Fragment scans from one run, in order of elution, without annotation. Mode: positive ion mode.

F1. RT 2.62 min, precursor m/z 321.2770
BEGIN PEAKS
57.071  6
91.931  2
109.102  3
111.117  2
127.073  3
139.074  4
147.081  2
195.139  16
196.142  3
209.151  100
210.155  7
211.097  17
212.100  3
303.137  13
304.140  11
305.133  17
321.277  70
END PEAKS

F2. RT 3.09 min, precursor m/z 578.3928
BEGIN PEAKS
59.061  4
60.082  3
86.097  13
104.108  3
125.000  7
184.074  100
185.077  3
520.341  24
521.344  4
END PEAKS

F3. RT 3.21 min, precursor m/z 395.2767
BEGIN PEAKS
59.061  55
395.278  100
END PEAKS

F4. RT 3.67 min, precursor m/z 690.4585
BEGIN PEAKS
57.071  4
59.061  9
83.050  2
91.930  4
188.084  3
203.107  15
259.170  100
260.173  10
617.204  3
673.268  5
END PEAKS

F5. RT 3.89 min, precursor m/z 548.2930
BEGIN PEAKS
69.034  2
83.050  2
86.097  3
91.055  2
102.128  2
104.108  9
111.045  3
119.086  100
120.089  6
133.065  13
184.074  13
185.077  3
263.128  5
397.203  2
531.276  10
532.278  3
END PEAKS

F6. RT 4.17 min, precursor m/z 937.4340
BEGIN PEAKS
73.029  3
91.930  12
104.108  5
137.975  2
154.951  3
166.144  3
174.864  3
184.074  5
290.766  3
300.147  5
301.107  4
301.142  92
302.145  10
365.332  3
659.291  100
660.289  23
763.259  3
797.971  3
END PEAKS

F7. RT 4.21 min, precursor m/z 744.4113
BEGIN PEAKS
59.061  100
73.029  3
83.050  4
91.932  4
174.032  3
230.095  3
386.210  7
401.210  4
686.360  14
687.358  3
744.415  11
END PEAKS

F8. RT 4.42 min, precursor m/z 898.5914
BEGIN PEAKS
89.060  4
91.932  20
104.108  7
133.065  54
177.092  100
223.084  4
398.723  4
488.436  4
647.454  4
686.607  5
898.583  23
END PEAKS

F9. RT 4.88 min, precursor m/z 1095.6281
BEGIN PEAKS
86.097  3
91.933  2
104.108  7
184.074  8
427.304  100
428.307  14
487.281  2
546.353  2
691.316  37
692.317  10
END PEAKS

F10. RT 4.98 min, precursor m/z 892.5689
BEGIN PEAKS
91.932  8
104.107  13
163.039  62
164.043  3
184.074  10
203.107  19
217.158  3
219.102  100
219.175  12
220.106  4
259.170  89
260.174  9
315.890  2
442.257  2
487.282  3
546.353  3
571.717  2
689.150  2
707.342  3
745.391  3
746.402  3
END PEAKS

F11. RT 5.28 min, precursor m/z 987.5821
BEGIN PEAKS
86.097  4
91.929  3
104.108  5
184.074  15
219.174  5
259.170  4
369.204  3
635.292  3
649.327  4
691.350  3
692.354  3
845.439  3
873.445  6
874.449  9
875.457  7
885.513  11
886.509  4
895.496  2
912.503  9
913.509  100
914.511  44
915.516  3
930.501  4
931.518  12
932.514  4
969.571  5
970.571  7
987.583  23
END PEAKS

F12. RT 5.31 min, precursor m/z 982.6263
BEGIN PEAKS
163.039  5
184.074  5
188.084  4
203.107  21
219.102  7
219.173  2
259.170  100
260.173  11
555.223  3
611.289  2
END PEAKS

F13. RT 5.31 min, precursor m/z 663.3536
BEGIN PEAKS
59.061  4
86.097  3
91.055  5
111.081  3
135.081  3
147.081  100
148.084  6
153.091  10
184.074  14
299.165  4
317.176  2
335.185  7
481.259  7
END PEAKS

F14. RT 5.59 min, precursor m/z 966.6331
BEGIN PEAKS
184.074  4
188.084  4
203.107  19
259.170  100
260.173  12
END PEAKS

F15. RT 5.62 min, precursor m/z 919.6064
BEGIN PEAKS
83.050  9
86.097  30
91.930  41
104.888  5
125.000  11
148.112  42
174.009  5
174.092  5
184.074  100
189.032  32
241.063  12
245.094  41
301.156  8
401.210  31
419.222  8
484.482  6
558.711  6
656.171  24
657.177  9
671.350  65
672.349  9
675.427  7
701.527  23
790.557  7
861.471  38
862.461  12
END PEAKS

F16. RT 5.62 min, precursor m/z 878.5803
BEGIN PEAKS
83.050  34
88.113  5
91.929  12
107.050  46
149.060  26
159.081  8
163.112  100
164.116  14
184.074  35
205.123  5
219.174  56
267.124  4
415.176  75
416.180  15
471.239  55
472.241  13
527.302  64
528.303  12
563.225  5
581.238  13
583.360  9
619.288  13
637.299  21
675.351  14
676.352  5
693.364  29
731.416  16
749.429  15
END PEAKS

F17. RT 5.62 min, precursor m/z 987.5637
BEGIN PEAKS
81.926  2
86.097  13
88.113  2
91.930  19
121.006  2
125.000  4
184.074  43
259.170  3
295.935  2
987.565  100
END PEAKS

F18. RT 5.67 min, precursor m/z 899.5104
BEGIN PEAKS
86.097  17
88.113  4
91.931  22
102.128  4
184.074  100
185.841  4
207.203  5
543.293  4
700.689  5
899.514  52
END PEAKS

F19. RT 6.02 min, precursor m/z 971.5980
BEGIN PEAKS
86.097  20
91.932  16
104.108  2
125.000  13
184.074  100
185.077  7
219.175  13
220.180  2
712.002  2
857.450  12
858.448  15
859.467  12
869.523  13
896.502  11
897.515  79
898.518  35
914.518  3
915.514  11
953.561  3
954.574  3
END PEAKS

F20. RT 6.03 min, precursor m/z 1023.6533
BEGIN PEAKS
86.097  31
91.928  12
91.934  13
125.000  23
125.930  5
184.074  100
259.170  24
259.863  6
END PEAKS

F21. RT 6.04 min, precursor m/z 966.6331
BEGIN PEAKS
86.097  3
91.929  10
91.935  3
107.050  2
163.039  54
163.112  15
164.043  3
184.073  16
188.084  3
203.107  25
219.102  90
219.174  18
220.106  7
221.119  2
259.170  100
260.172  12
267.125  2
323.185  2
542.295  3
690.332  3
745.393  7
746.408  2
764.406  6
801.451  2
820.475  3
876.531  2
903.583  3
962.374  2
END PEAKS

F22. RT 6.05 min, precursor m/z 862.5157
BEGIN PEAKS
86.097  20
125.000  10
184.074  100
185.078  2
862.508  11
END PEAKS

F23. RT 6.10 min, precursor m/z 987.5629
BEGIN PEAKS
86.097  21
125.000  9
147.143  5
184.074  100
203.202  6
516.508  7
594.482  6
791.435  11
913.477  37
914.480  12
980.195  7
987.559  10
END PEAKS

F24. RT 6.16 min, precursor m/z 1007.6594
BEGIN PEAKS
72.892  5
86.097  6
91.928  14
91.934  20
159.181  5
184.074  100
259.169  6
909.733  6
934.565  8
END PEAKS

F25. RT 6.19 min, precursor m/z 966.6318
BEGIN PEAKS
91.932  2
161.097  3
163.112  3
184.074  5
188.084  3
203.107  18
219.102  3
219.175  5
259.170  100
260.173  11
END PEAKS

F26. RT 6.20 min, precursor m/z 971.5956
BEGIN PEAKS
86.097  27
125.000  16
184.074  100
185.077  7
219.175  7
301.179  6
369.202  8
413.230  2
443.242  4
459.235  2
677.391  4
698.735  2
896.534  3
897.505  4
915.520  3
938.592  17
939.595  11
971.582  56
END PEAKS

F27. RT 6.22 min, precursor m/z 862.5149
BEGIN PEAKS
73.029  3
86.097  17
91.928  4
91.934  2
125.000  9
184.074  100
862.514  11
END PEAKS

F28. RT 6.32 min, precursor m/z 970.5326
BEGIN PEAKS
86.097  20
91.930  5
125.000  10
184.074  100
185.078  5
938.574  3
970.534  21
END PEAKS

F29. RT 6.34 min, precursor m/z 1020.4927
BEGIN PEAKS
86.097  22
91.931  6
104.107  3
125.000  14
184.074  100
185.077  7
1020.492  18
END PEAKS

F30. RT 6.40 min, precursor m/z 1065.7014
BEGIN PEAKS
80.013  3
86.097  33
91.933  15
125.000  19
125.931  4
132.905  7
184.074  100
185.078  5
221.121  3
246.844  4
259.170  5
330.277  4
781.935  4
873.294  4
933.578  20
END PEAKS

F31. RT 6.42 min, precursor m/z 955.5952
BEGIN PEAKS
86.097  13
91.932  9
104.108  1
125.000  9
184.074  61
185.078  2
219.176  8
220.180  1
259.171  2
301.180  4
369.207  5
443.243  3
677.401  6
703.422  2
955.594  100
END PEAKS

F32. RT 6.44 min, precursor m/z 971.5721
BEGIN PEAKS
86.097  21
91.930  4
104.108  2
107.954  3
125.000  14
184.074  100
185.077  8
219.175  2
896.510  2
897.511  17
898.527  8
938.582  2
971.568  99
END PEAKS

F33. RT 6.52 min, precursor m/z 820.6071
BEGIN PEAKS
59.061  3
60.082  3
86.097  21
91.931  5
104.108  3
125.000  11
184.074  100
185.077  2
784.586  5
802.598  10
803.601  4
END PEAKS

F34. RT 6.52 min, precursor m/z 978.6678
BEGIN PEAKS
86.097  17
91.931  9
125.001  8
184.074  61
185.077  4
203.108  12
219.174  3
259.170  100
259.197  3
260.174  8
664.155  7
875.428  2
978.672  47
END PEAKS

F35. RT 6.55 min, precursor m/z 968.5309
BEGIN PEAKS
71.074  2
86.097  21
98.985  2
104.107  2
125.000  13
163.039  2
184.074  100
185.077  4
203.107  3
219.102  3
259.170  15
260.173  8
932.540  2
968.533  15
END PEAKS

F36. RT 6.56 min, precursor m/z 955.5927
BEGIN PEAKS
86.097  17
104.108  2
125.000  10
184.074  77
185.077  4
219.175  9
259.170  5
260.175  2
301.179  4
369.204  6
443.242  4
473.254  2
631.400  2
677.403  7
678.409  2
703.423  3
704.429  2
955.594  100
END PEAKS

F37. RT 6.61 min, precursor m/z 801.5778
BEGIN PEAKS
56.966  2
131.002  3
149.012  3
323.226  28
324.229  3
341.237  100
342.241  12
359.248  27
360.251  4
364.252  3
397.264  8
415.274  8
443.269  41
444.272  6
663.526  4
681.534  4
755.573  5
756.575  2
END PEAKS

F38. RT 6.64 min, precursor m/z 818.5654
BEGIN PEAKS
131.002  4
149.013  4
184.074  5
193.998  4
212.008  2
323.226  25
324.227  4
341.237  100
342.240  17
343.241  5
345.229  3
359.247  33
360.251  6
364.252  3
397.263  8
415.274  3
457.286  2
458.289  4
459.289  4
460.259  63
461.263  9
478.272  3
501.286  2
818.570  4
END PEAKS

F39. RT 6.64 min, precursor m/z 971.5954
BEGIN PEAKS
71.073  2
86.097  20
104.107  3
125.000  12
184.074  100
185.078  5
219.174  7
301.180  2
341.237  5
369.206  3
613.414  7
677.399  2
857.455  3
858.456  5
859.462  2
869.522  3
896.511  4
897.515  23
898.522  11
915.531  3
938.586  5
939.594  2
971.582  32
END PEAKS

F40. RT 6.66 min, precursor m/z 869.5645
BEGIN PEAKS
86.097  3
91.929  2
184.074  8
323.225  27
324.230  2
341.237  100
342.241  14
359.247  30
360.252  4
364.254  3
397.264  26
398.266  4
415.275  7
511.257  56
512.259  9
869.566  3
END PEAKS

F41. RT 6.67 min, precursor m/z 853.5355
BEGIN PEAKS
86.097  4
131.002  7
135.031  6
149.013  11
153.042  3
154.942  3
167.023  2
172.954  2
184.074  14
219.175  2
228.969  25
246.980  30
323.226  10
341.237  37
341.306  3
342.242  4
359.248  12
361.281  6
378.292  2
399.297  6
477.221  4
495.232  100
496.234  17
513.240  2
536.259  4
853.544  5
END PEAKS

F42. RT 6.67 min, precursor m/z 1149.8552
BEGIN PEAKS
86.097  2
131.002  2
149.013  3
184.074  7
323.226  25
324.230  2
341.237  100
342.241  11
359.247  33
360.251  4
364.253  3
397.263  12
415.274  15
433.239  5
663.523  6
681.535  8
755.573  24
756.577  8
791.549  36
792.555  11
END PEAKS

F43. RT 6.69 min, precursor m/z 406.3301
BEGIN PEAKS
81.053  2
99.064  11
364.323  3
365.324  100
366.328  18
406.328  4
END PEAKS

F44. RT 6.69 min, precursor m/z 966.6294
BEGIN PEAKS
86.097  19
91.929  3
104.108  4
125.000  9
163.039  12
163.112  5
184.074  84
188.084  4
203.107  18
219.102  18
219.175  11
259.170  100
260.172  12
267.123  5
341.237  8
527.298  3
551.373  2
768.051  5
930.541  7
END PEAKS

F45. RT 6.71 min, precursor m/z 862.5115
BEGIN PEAKS
60.082  3
86.097  21
104.108  4
125.000  10
184.074  100
323.226  3
341.237  12
359.247  3
397.263  3
505.258  2
862.517  13
END PEAKS

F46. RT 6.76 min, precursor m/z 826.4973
BEGIN PEAKS
62.983  5
86.097  20
88.998  16
91.931  7
125.000  4
184.074  76
185.077  5
329.243  68
330.247  7
341.237  4
432.192  18
450.203  5
476.219  12
753.475  6
826.501  100
END PEAKS

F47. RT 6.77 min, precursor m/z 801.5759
BEGIN PEAKS
56.966  2
112.991  2
131.002  2
184.074  2
323.226  29
324.230  2
341.237  100
342.240  8
359.247  25
360.251  3
364.254  2
397.265  7
415.273  9
443.269  44
444.273  7
663.524  5
681.534  4
755.575  5
END PEAKS

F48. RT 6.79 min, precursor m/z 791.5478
BEGIN PEAKS
56.966  2
60.082  2
86.097  17
91.930  7
111.092  5
125.001  8
170.129  6
184.074  97
323.226  23
324.230  2
341.237  100
342.241  9
359.247  29
364.253  2
397.262  9
415.275  14
433.242  8
489.310  3
663.524  6
681.535  7
682.539  2
755.570  9
756.557  5
773.474  2
774.561  5
END PEAKS

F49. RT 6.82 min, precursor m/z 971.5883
BEGIN PEAKS
86.097  24
91.928  4
91.934  3
104.108  2
125.000  10
184.074  100
185.079  7
219.174  6
301.178  4
369.204  7
857.446  2
858.447  5
859.457  2
896.519  4
897.515  26
898.514  12
938.589  11
939.590  4
971.588  42
END PEAKS

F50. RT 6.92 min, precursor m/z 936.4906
BEGIN PEAKS
71.074  3
86.097  25
91.931  10
104.108  2
125.001  12
184.074  100
185.078  8
632.873  2
881.309  3
922.004  2
936.492  20
END PEAKS

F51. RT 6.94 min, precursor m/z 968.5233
BEGIN PEAKS
86.097  20
91.932  5
125.001  13
184.074  100
185.078  3
203.109  2
259.170  12
260.173  5
932.520  3
END PEAKS

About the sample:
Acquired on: Q-Exactive
Preparation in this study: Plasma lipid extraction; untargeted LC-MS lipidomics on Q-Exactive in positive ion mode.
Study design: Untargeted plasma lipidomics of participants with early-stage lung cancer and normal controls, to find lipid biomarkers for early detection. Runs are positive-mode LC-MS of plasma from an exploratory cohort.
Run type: pooled QC
Data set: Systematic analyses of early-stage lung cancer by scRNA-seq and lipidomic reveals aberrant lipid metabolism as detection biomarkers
